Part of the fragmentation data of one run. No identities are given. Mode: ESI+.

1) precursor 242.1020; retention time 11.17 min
strong (>30%): 168.0771 182.1091 194.0641 196.0771 224.1621
medium (5-30%): 91.0221 94.0061 121.0340 128.1420 129.0251 169.0790 170.0551 180.0361 181.1311 183.1510 184.0810 195.0941 197.1341 198.1260 200.1460 201.1051 206.1310 207.1721 212.2010 213.1401 214.1140 215.1191 223.2171 225.0700
weak (<5%): 80.0611 106.0601 130.9650 164.9860 179.1771 211.0471 222.0080

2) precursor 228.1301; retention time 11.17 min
strong (>30%): 182.1021 200.1251
medium (5-30%): 80.0091 103.1031 131.1651 183.1341 199.1821 201.0731
weak (<5%): 107.9991

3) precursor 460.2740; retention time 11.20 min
strong (>30%): 375.1920 386.1911 443.1860
medium (5-30%): 273.0781 296.1770 347.1111 387.1851 415.2770 442.2550 444.1851
weak (<5%): 239.1700 245.0931

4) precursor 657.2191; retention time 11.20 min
strong (>30%): 620.2160 621.1531 629.2421 638.2220 639.2330 640.1411
medium (5-30%): 337.8990 340.9920 361.0630 419.0421 440.1980 464.1141 469.2410 480.2801 494.1551 498.1680 502.2780 513.3530 525.2980 541.0590 543.2490 577.0480 581.1200 582.2560 584.2080 586.1780 591.1730 596.1600 602.3770 613.1151 613.8350 618.1080 626.2820 628.2861 630.2710 632.2530

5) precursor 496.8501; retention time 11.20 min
strong (>30%): 353.2171 381.2120 411.8260 438.2421
medium (5-30%): 211.1491 410.2190 412.6910 420.1891 440.2991 469.1490
weak (<5%): 383.2661 479.2170

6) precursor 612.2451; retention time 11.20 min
strong (>30%): 442.2230 576.2330 577.2881 578.1690 583.1251 584.1810 594.2241 595.2021
medium (5-30%): 214.9901 238.0831 329.2930 341.2110 367.1060 369.1850 381.2770 382.0510 389.0680 438.0930 439.1050 453.5080 482.2530 483.4110 485.1450 495.4621 499.1990 501.9960 510.2220 545.1090 548.6710 550.2400 551.0460 553.1400 556.2640 580.1680 588.5730 593.1760

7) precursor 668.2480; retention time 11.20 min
strong (>30%): 633.0840 640.1531 641.4091 649.1321 650.2441 651.1801
medium (5-30%): 295.2251 317.9990 323.0100 381.0670 433.5230 452.1001 479.4191 499.4290 500.1461 501.2870 523.2510 535.2911 538.1380 552.1821 553.0700 553.9770 555.1320 557.1610 593.1970 594.4110 597.2760 602.5301 606.2200 608.3940 612.0551 622.0931 624.1390 631.1041 632.2651 642.2470

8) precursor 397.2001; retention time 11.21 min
strong (>30%): 369.1920
medium (5-30%): 211.2130 227.0621 284.1920 351.3130 370.0950 379.1861
weak (<5%): 368.1790

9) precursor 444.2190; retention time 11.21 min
strong (>30%): 285.0731 313.1211
medium (5-30%): 286.1291 314.1230 357.2480 358.1300 426.2251

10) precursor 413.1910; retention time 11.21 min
strong (>30%): 367.1940 395.1911
medium (5-30%): 245.1691 282.0551 300.1071 366.1481 368.1540 384.2070 385.1460 386.0811 394.1950 396.1691
weak (<5%): 351.0951 377.1510

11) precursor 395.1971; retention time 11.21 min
strong (>30%): 367.2430
medium (5-30%): 347.2541 348.1071 368.1201 377.2701
weak (<5%): 350.1351 376.3011

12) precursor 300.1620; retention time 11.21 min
strong (>30%): 187.0871 254.0921 272.1620 282.0050
medium (5-30%): 86.1100 255.1371 271.1201 273.0540 283.0681

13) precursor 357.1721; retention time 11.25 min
strong (>30%): 198.0971 210.1561 311.1631 312.1241
medium (5-30%): 143.0591 164.0391 171.0001 175.1031 199.0381 211.1590 244.0791

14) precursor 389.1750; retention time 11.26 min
strong (>30%): 318.1411 361.1640
medium (5-30%): 319.1001 362.1700

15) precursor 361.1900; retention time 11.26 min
strong (>30%): 188.1280 242.1061 259.1601 287.1230 290.1501 318.1460 343.2291 344.1230
medium (5-30%): 120.0720 157.1271 171.0260 177.1051 185.1011 197.1741 203.0600 231.0300 243.0811 248.0520 260.1000 288.0430 291.0471 345.0500
weak (<5%): 189.1171 249.0620

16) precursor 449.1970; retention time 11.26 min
strong (>30%): 171.0311 279.1311 318.1281
medium (5-30%): 280.1461 290.0981 319.0551 336.1911 337.1230 403.2031 431.2071 432.3811
weak (<5%): 143.1780 205.1011

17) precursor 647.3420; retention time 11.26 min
strong (>30%): 533.2021 611.2761 619.3450 620.3090 628.2051 629.1931 630.1630
medium (5-30%): 301.9701 366.2411 403.1241 454.2561 474.2671 484.2041 500.0410 503.1700 519.0370 532.1500 534.1771 535.1921 568.0891 572.1880 576.1680 580.3491 582.1810 590.4221 591.2640 598.5190 600.1260 602.2881 603.1410 604.1951 610.0731 612.1461 614.1700 618.1990 638.8210

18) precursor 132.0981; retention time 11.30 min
strong (>30%): 117.0770
medium (5-30%): 85.9450 103.0480 105.0440 115.9230 117.9330

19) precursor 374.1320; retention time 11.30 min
strong (>30%): 346.1570
medium (5-30%): 261.0720 327.0910 345.3751 347.0881 355.0840 356.1341
weak (<5%): 343.1721 344.2451 357.0840

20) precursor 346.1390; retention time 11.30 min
strong (>30%): 237.0621 261.0300 328.1001 329.1180
medium (5-30%): 209.0740 238.1171 255.1411 260.0791 262.0361 278.1281 289.1270 290.2981 300.1040 301.0710 317.2001 318.3051 327.0201 330.0041
weak (<5%): 226.0260 227.1270

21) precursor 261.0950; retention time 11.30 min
strong (>30%): 191.1131 219.0811
medium (5-30%): 146.0511 163.0471 174.0901 191.9971 220.0901 232.1521 233.1390

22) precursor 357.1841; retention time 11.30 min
strong (>30%): 198.0931 210.1041 311.1571 312.1050
medium (5-30%): 164.0821 171.0811 175.1031 199.1061 211.1050 244.0931
weak (<5%): 130.1471

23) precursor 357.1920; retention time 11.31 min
strong (>30%): 198.0951 210.1051 311.1890 312.1520
medium (5-30%): 143.0450 164.0861 171.1081 175.0490 199.0591 211.0771 244.1511
weak (<5%): 339.2161

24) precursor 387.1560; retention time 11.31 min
strong (>30%): 339.1701 340.1271 357.1440 359.1421 369.1741 370.1790
medium (5-30%): 243.1290 289.1841 323.1011 331.1271 341.2101 342.1481 343.1221 358.1660 360.1841 368.1571
weak (<5%): 212.1821 273.0461

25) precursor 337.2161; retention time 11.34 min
strong (>30%): 203.1620
medium (5-30%): 174.1321 204.1271 235.1261 253.1251 291.1230 308.1211 309.0850 318.1851 319.1821 320.2431
weak (<5%): 290.1381

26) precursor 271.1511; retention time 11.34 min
strong (>30%): 137.1351 253.2491
medium (5-30%): 120.0331 135.0921 136.1390 138.1120 149.0411 161.0560 175.0490 187.0680 199.0571 217.0910 235.1600 254.2121
weak (<5%): 117.0400 134.0621 146.0860 147.0310

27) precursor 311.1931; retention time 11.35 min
strong (>30%): 164.0851 175.0751 198.0941
medium (5-30%): 120.1520 147.0741 293.0240
weak (<5%): 171.0440 198.7790 282.1430

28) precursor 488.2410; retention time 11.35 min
strong (>30%): 460.2780
medium (5-30%): 375.1871 461.2180 470.2271
weak (<5%): 188.1550

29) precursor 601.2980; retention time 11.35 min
strong (>30%): 573.3181 574.3550
medium (5-30%): 431.2751 488.1721 556.1921 583.2930 584.2610
weak (<5%): 318.1190 489.2210

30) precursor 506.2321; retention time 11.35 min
strong (>30%): 318.1130 403.1411 431.2090
medium (5-30%): 319.0511 336.1411 404.2110 432.4051 488.1831

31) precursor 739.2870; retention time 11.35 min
strong (>30%): 302.1451 353.2220 381.2310 410.2681 438.2591 569.1891
medium (5-30%): 250.1330 268.1281 278.1391 296.1171 303.1141 359.0981 365.0750 382.1780 392.1611 420.2050 439.2881 551.2161 570.2971 618.2930 627.3381 721.4180 722.1510
weak (<5%): 351.2190 360.1490 482.1810 568.2490 646.2720

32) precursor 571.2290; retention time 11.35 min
strong (>30%): 496.2211 535.1730 543.2380 553.1920 554.0730
medium (5-30%): 353.1740 401.1331 468.1951 469.3730 478.2780 483.3600 497.3460 501.2080 507.2650 508.3541 525.3441 544.2390
weak (<5%): 286.1190 458.2350

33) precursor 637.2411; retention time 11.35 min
strong (>30%): 397.1141 608.2740 618.2451 619.2050 620.0820
medium (5-30%): 224.1131 286.0460 365.0661 427.0901 448.0491 468.3971 480.9910 491.2321 493.4231 502.2971 506.1010 508.2380 510.4261 521.2100 522.0400 524.1030 529.1070 535.0070 562.2480 564.2240 570.4321 590.3071 591.2280 592.1980 594.4731 596.6610 600.3000 602.1300 604.3170 609.1300 628.5851

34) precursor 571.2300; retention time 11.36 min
strong (>30%): 496.2010 535.1930 543.2451 553.2631
medium (5-30%): 353.1620 399.0871 417.1630 450.2740 458.1350 468.1880 478.1511 497.2331 507.1391 508.3311 525.2930 526.2330 536.2500 544.1591 554.2640

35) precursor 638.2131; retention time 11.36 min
strong (>30%): 562.0901 601.2380 602.3771 609.1981 610.2180 619.2250 620.2740 621.2640
medium (5-30%): 398.1571 430.9611 449.2131 452.9361 466.9810 468.0910 511.2300 512.9280 521.2891 523.1940 524.2811 525.2260 547.3011 566.2090 567.1350 570.2500 572.2120 575.2941 577.1620 579.2010 588.9930 590.1630 591.4131 592.2291 595.2710 603.1660 611.0751 629.7770

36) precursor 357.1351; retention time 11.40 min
strong (>30%): 198.1520 210.1231 311.2341
medium (5-30%): 164.0971 171.0481 175.1221 199.0740 244.0781 312.2141
weak (<5%): 143.0991

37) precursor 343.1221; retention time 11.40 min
strong (>30%): 155.0670 189.0251
medium (5-30%): 127.0450 268.1360 286.2680
weak (<5%): 327.0990

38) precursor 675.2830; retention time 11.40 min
strong (>30%): 560.1680 600.2640 648.3821 656.1700 657.1851 658.2271
medium (5-30%): 285.0140 310.0641 400.1220 515.0080 544.2730 559.3331 561.1170 562.0540 573.2421 577.2770 586.1561 599.1400 601.1191 603.1381 609.4521 621.1050 622.1301 627.1490 629.5370 630.3491 632.1250 635.7670 638.1950 639.1420 640.2980 642.1900 643.3110 646.1370 647.1570 666.3320

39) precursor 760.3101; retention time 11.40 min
strong (>30%): 723.2101 732.3960 733.3351 741.3611 742.2590 743.2281
medium (5-30%): 342.9420 475.1510 478.1770 534.1300 550.0721 555.1061 573.4791 630.4191 640.1821 644.5511 647.2530 648.0911 662.3410 663.2391 664.1551 668.2650 678.0940 693.3660 694.0460 695.0901 697.9810 703.1610 715.2111 716.3481 724.2950 725.3000 731.4971 736.4911 743.9631 751.1180

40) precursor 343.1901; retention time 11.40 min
strong (>30%): 154.9891 189.1051
medium (5-30%): 127.0491 268.0720 325.0960
weak (<5%): 189.9780 324.0740

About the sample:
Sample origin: Trichophyton erinacei
Acquired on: Orbitrap Fusion
Extract: HP-20 resin, acetone eluate
Medium: Sabouraud dextrose broth
Strain: IMI 101051
Material: culture broth extract
Data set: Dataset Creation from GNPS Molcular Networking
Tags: Hedgehog, Trichophyton, Benzylpenicillin
Accession: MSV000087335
